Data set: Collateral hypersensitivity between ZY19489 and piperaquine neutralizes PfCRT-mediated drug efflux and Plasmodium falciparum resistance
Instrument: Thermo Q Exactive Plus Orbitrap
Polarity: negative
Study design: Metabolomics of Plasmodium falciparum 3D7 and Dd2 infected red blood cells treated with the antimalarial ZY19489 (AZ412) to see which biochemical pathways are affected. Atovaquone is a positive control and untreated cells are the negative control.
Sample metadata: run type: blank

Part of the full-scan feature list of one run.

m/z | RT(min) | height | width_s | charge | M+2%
344.282 | 21.11 | 1.3e5 | 6 | - | -
335.191 | 21.11 | 1.2e5 | 5 | - | -
291.198 | 21.11 | 1.0e5 | 5 | - | -
376.272 | 21.11 | 6.5e4 | 13 | - | -
416.359 | 21.11 | 6.5e4 | 7 | - | -
433.321 | 21.11 | 6.2e4 | 12 | - | -
399.361 | 21.12 | 5.5e5 | 9 | 1 | -
326.271 | 21.12 | 1.6e5 | 9 | - | -
290.214 | 21.12 | 1.0e5 | 7 | - | -
416.303 | 21.12 | 9.0e4 | 7 | - | -
445.330 | 21.12 | 6.5e4 | 9 | - | -
465.408 | 21.13 | 8.1e4 | 8 | - | -
406.346 | 21.13 | 5.9e4 | 7 | - | -
354.285 | 21.13 | 5.9e4 | 7 | - | -
377.259 | 21.14 | 2.4e5 | 6 | - | -
496.377 | 21.14 | 9.6e4 | 8 | - | -
433.217 | 21.14 | 8.6e4 | 7 | - | -
540.403 | 21.14 | 6.9e4 | 14 | - | -
464.351 | 21.14 | 6.1e4 | 15 | - | -
372.277 | 21.14 | 5.8e4 | 5 | - | -
465.335 | 21.15 | 4.8e5 | 7 | 1 | -
330.230 | 21.15 | 2.0e5 | 6 | - | -
341.282 | 21.15 | 1.4e5 | 8 | - | -
257.213 | 21.15 | 1.0e5 | 11 | - | -
320.201 | 21.15 | 9.3e4 | 5 | - | -
454.331 | 21.15 | 7.2e4 | 14 | - | -
459.397 | 21.15 | 6.2e4 | 8 | - | -
386.272 | 21.16 | 1.2e5 | 7 | - | -
414.336 | 21.16 | 1.0e5 | 11 | - | -
500.409 | 21.16 | 9.9e4 | 7 | - | -
422.341 | 21.16 | 8.2e4 | 10 | - | -
379.256 | 21.16 | 7.6e4 | 5 | - | -
376.234 | 21.16 | 6.2e4 | 4 | - | -
359.212 | 21.16 | 6.1e4 | 4 | - | -
323.235 | 21.17 | 3.1e5 | 5 | 1 | -
448.309 | 21.17 | 1.1e5 | 10 | - | -
442.202 | 21.17 | 9.3e4 | 5 | - | -
476.365 | 21.17 | 7.8e4 | 5 | - | -
501.393 | 21.17 | 5.8e4 | 11 | - | -
404.307 | 21.18 | 2.8e5 | 5 | - | -
406.225 | 21.18 | 1.6e5 | 5 | - | -
332.225 | 21.18 | 1.4e5 | 8 | - | -
368.330 | 21.18 | 1.3e5 | 7 | - | -
406.304 | 21.18 | 9.2e4 | 5 | - | -
495.381 | 21.19 | 1.8e5 | 7 | 1 | -
452.304 | 21.19 | 1.2e5 | 8 | - | -
387.325 | 21.19 | 1.0e5 | 5 | - | -
518.404 | 21.19 | 8.9e4 | 5 | - | -
568.472 | 21.19 | 5.9e4 | 14 | - | -
373.264 | 21.20 | 3.5e5 | 7 | 1 | 31
474.398 | 21.20 | 2.5e5 | 6 | - | -
509.364 | 21.20 | 2.4e5 | 5 | 1 | -
519.401 | 21.20 | 2.1e5 | 5 | 1 | -
281.175 | 21.20 | 9.5e4 | 5 | - | -
305.196 | 21.20 | 9.2e4 | 5 | - | -
295.159 | 21.20 | 5.3e4 | 3 | - | -
304.200 | 21.20 | 5.2e4 | 3 | - | -
345.258 | 21.21 | 5.5e5 | 5 | - | -
389.266 | 21.21 | 4.2e5 | 5 | - | -
271.229 | 21.21 | 3.6e5 | 5 | 1 | -
367.218 | 21.21 | 1.5e5 | 5 | - | -
261.189 | 21.21 | 1.1e5 | 5 | - | -
412.393 | 21.21 | 8.0e4 | 11 | - | -
283.230 | 21.21 | 6.4e4 | 16 | - | -
537.465 | 21.21 | 6.2e4 | 3 | - | -
388.269 | 21.22 | 2.1e5 | 5 | - | -
344.261 | 21.22 | 1.3e5 | 5 | - | -
365.244 | 21.22 | 1.0e5 | 5 | - | -
379.229 | 21.22 | 9.1e4 | 5 | - | -
285.247 | 21.22 | 6.1e4 | 4 | - | -
365.283 | 21.23 | 3.2e5 | 10 | 1 | -
457.367 | 21.23 | 1.9e5 | 22 | 1 | -
610.592 | 21.23 | 8.5e4 | 7 | - | -
533.434 | 21.23 | 6.0e4 | 5 | - | -
425.340 | 21.24 | 4.6e5 | 9 | 1 | -
430.330 | 21.24 | 2.5e5 | 11 | 1 | -
384.277 | 21.24 | 1.6e5 | 7 | - | -
424.309 | 21.24 | 1.2e5 | 11 | - | -
487.358 | 21.24 | 1.1e5 | 8 | - | -
471.418 | 21.24 | 9.9e4 | 18 | - | -
381.314 | 21.24 | 7.3e4 | 37 | - | -
333.256 | 21.24 | 6.8e4 | 8 | - | -
372.314 | 21.24 | 6.4e4 | 6 | - | -
487.377 | 21.25 | 9.0e4 | 38 | - | -
526.424 | 21.25 | 7.5e4 | 8 | - | -
415.283 | 21.25 | 6.1e4 | 6 | - | -
373.309 | 21.25 | 5.9e4 | 9 | - | -
424.356 | 21.25 | 5.7e4 | 6 | - | -
499.433 | 21.25 | 5.5e4 | 11 | - | -
375.280 | 21.25 | 5.2e4 | 5 | - | -
429.299 | 21.26 | 4.4e5 | 6 | 1 | -
340.251 | 21.26 | 2.2e5 | 8 | 1 | -
405.254 | 21.26 | 1.0e5 | 6 | - | -
478.319 | 21.26 | 1.0e5 | 11 | - | -
401.260 | 21.26 | 8.4e4 | 6 | - | -
405.290 | 21.26 | 5.7e4 | 3 | - | -
426.372 | 21.26 | 5.3e4 | 5 | - | -
471.382 | 21.27 | 5.0e5 | 9 | 1 | -
361.251 | 21.27 | 3.0e5 | 6 | 1 | -
376.272 | 21.27 | 1.1e5 | 6 | - | -
402.267 | 21.27 | 9.5e4 | 11 | - | -
430.338 | 21.27 | 5.7e4 | 6 | - | -
485.361 | 21.28 | 3.3e5 | 16 | 1 | -
444.346 | 21.28 | 2.3e5 | 8 | 1 | -
403.319 | 21.28 | 1.5e5 | 37 | - | -
368.282 | 21.28 | 1.4e5 | 18 | - | -
472.414 | 21.28 | 1.3e5 | 12 | 1 | -
427.356 | 21.28 | 1.3e5 | 8 | - | -
417.335 | 21.28 | 1.1e5 | 9 | - | -
377.275 | 21.28 | 6.0e4 | 42 | - | -
299.235 | 21.29 | 2.5e5 | 6 | 1 | -
467.387 | 21.29 | 1.4e5 | 8 | - | -
417.222 | 21.29 | 1.1e5 | 5 | - | -
420.302 | 21.29 | 9.4e4 | 8 | - | -
375.267 | 21.29 | 9.2e4 | 6 | - | -
466.367 | 21.29 | 8.8e4 | 12 | - | -
512.408 | 21.29 | 8.3e4 | 29 | - | -
358.261 | 21.29 | 6.7e4 | 22 | - | -
392.265 | 21.29 | 5.6e4 | 4 | - | -
484.385 | 21.29 | 5.5e4 | 6 | - | -
386.293 | 21.30 | 4.7e5 | 5 | 1 | 11
334.242 | 21.30 | 3.9e5 | 5 | 1 | -
377.253 | 21.30 | 3.3e5 | 5 | - | -
391.276 | 21.30 | 3.1e5 | 8 | 1 | 30
455.315 | 21.30 | 2.5e5 | 8 | 1 | -
489.279 | 21.30 | 1.7e5 | 5 | 1 | -
443.351 | 21.30 | 1.4e5 | 15 | - | -
258.208 | 21.30 | 1.2e5 | 6 | - | -
438.325 | 21.30 | 9.2e4 | 8 | - | -
613.519 | 21.30 | 9.1e4 | 3 | - | -
333.246 | 21.30 | 9.0e4 | 5 | - | -
438.337 | 21.30 | 7.6e4 | 8 | - | -
368.213 | 21.30 | 6.9e4 | 4 | - | -
421.382 | 21.30 | 5.9e4 | 5 | - | -
530.411 | 21.30 | 5.4e4 | 4 | - | -
453.335 | 21.31 | 4.4e5 | 7 | 1 | -
374.235 | 21.31 | 3.8e5 | 5 | 1 | -
646.191 | 21.31 | 3.4e5 | 7 | 1 | -
428.340 | 21.31 | 8.6e4 | 5 | - | -
457.358 | 21.31 | 8.5e4 | 8 | - | -
411.244 | 21.31 | 8.2e4 | 4 | - | -
461.341 | 21.31 | 6.9e4 | 17 | - | -
399.361 | 21.32 | 4.2e5 | 6 | 1 | -
469.286 | 21.32 | 1.2e5 | 5 | - | -
632.175 | 21.32 | 8.1e4 | 7 | - | -
651.571 | 21.32 | 6.3e4 | 4 | - | -
392.246 | 21.32 | 6.2e4 | 6 | - | -
384.256 | 21.32 | 5.9e4 | 6 | - | -
505.367 | 21.32 | 5.3e4 | 65 | - | -
406.262 | 21.33 | 1.6e5 | 6 | - | -
510.429 | 21.33 | 1.3e5 | 6 | - | -
458.362 | 21.33 | 5.6e4 | 9 | - | -
559.360 | 21.33 | 5.3e4 | 4 | - | -
477.318 | 21.34 | 1.9e5 | 5 | - | -
395.366 | 21.34 | 1.8e5 | 7 | 1 | -
476.321 | 21.34 | 9.8e4 | 5 | - | -
453.297 | 21.34 | 9.6e4 | 5 | - | -
521.361 | 21.34 | 6.5e4 | 65 | - | -
424.345 | 21.35 | 5.2e5 | 7 | 1 | -
433.358 | 21.35 | 4.3e5 | 8 | 1 | 30
470.362 | 21.35 | 1.2e5 | 21 | - | -
433.330 | 21.35 | 8.4e4 | 6 | - | -
467.281 | 21.35 | 7.6e4 | 4 | - | -
460.377 | 21.35 | 6.8e4 | 6 | - | -
468.363 | 21.35 | 5.8e4 | 6 | - | -
461.305 | 21.35 | 5.5e4 | 6 | - | -
393.314 | 21.36 | 3.1e5 | 9 | 1 | -
528.476 | 21.36 | 3.1e5 | 6 | 1 | -
378.339 | 21.36 | 2.4e5 | 6 | 1 | -
416.314 | 21.36 | 1.9e5 | 6 | 1 | -
397.382 | 21.36 | 1.5e5 | 8 | 1 | -
511.377 | 21.36 | 1.3e5 | 9 | 1 | -
466.392 | 21.36 | 1.2e5 | 6 | - | -
504.432 | 21.36 | 5.1e4 | 4 | - | -
299.224 | 21.37 | 9.5e4 | 10 | - | -
313.251 | 21.37 | 7.3e4 | 6 | - | -
403.298 | 21.38 | 3.8e5 | 6 | 1 | -
415.356 | 21.38 | 2.6e5 | 8 | 1 | -
371.329 | 21.38 | 2.1e5 | 9 | 1 | -
579.476 | 21.38 | 1.6e5 | 16 | 1 | -
552.404 | 21.38 | 7.3e4 | 62 | - | -
550.461 | 21.38 | 6.4e4 | 9 | - | -
410.293 | 21.38 | 5.8e4 | 8 | - | -
419.330 | 21.38 | 5.3e4 | 9 | - | -
349.207 | 21.38 | 5.1e4 | 4 | - | -
306.209 | 21.38 | 4.3e5 | 5 | 1 | -
537.393 | 21.38 | 1.4e5 | 14 | 1 | -
471.346 | 21.38 | 1.3e5 | 62 | - | -
634.580 | 21.38 | 1.2e5 | 6 | 1 | -
474.264 | 21.38 | 6.6e4 | 6 | - | -
400.293 | 21.38 | 5.5e4 | 9 | - | -
475.296 | 21.38 | 5.4e4 | 12 | - | -
465.335 | 21.39 | 5.4e5 | 6 | 1 | -
445.322 | 21.39 | 3.0e5 | 8 | 1 | 25
407.270 | 21.39 | 2.9e5 | 6 | 1 | 30
417.299 | 21.39 | 1.1e5 | 5 | - | -
361.272 | 21.39 | 9.5e4 | 5 | - | -
441.290 | 21.39 | 6.3e4 | 11 | - | -
438.345 | 21.39 | 5.3e4 | 8 | - | -
269.213 | 21.40 | 5.6e5 | 5 | 1 | -
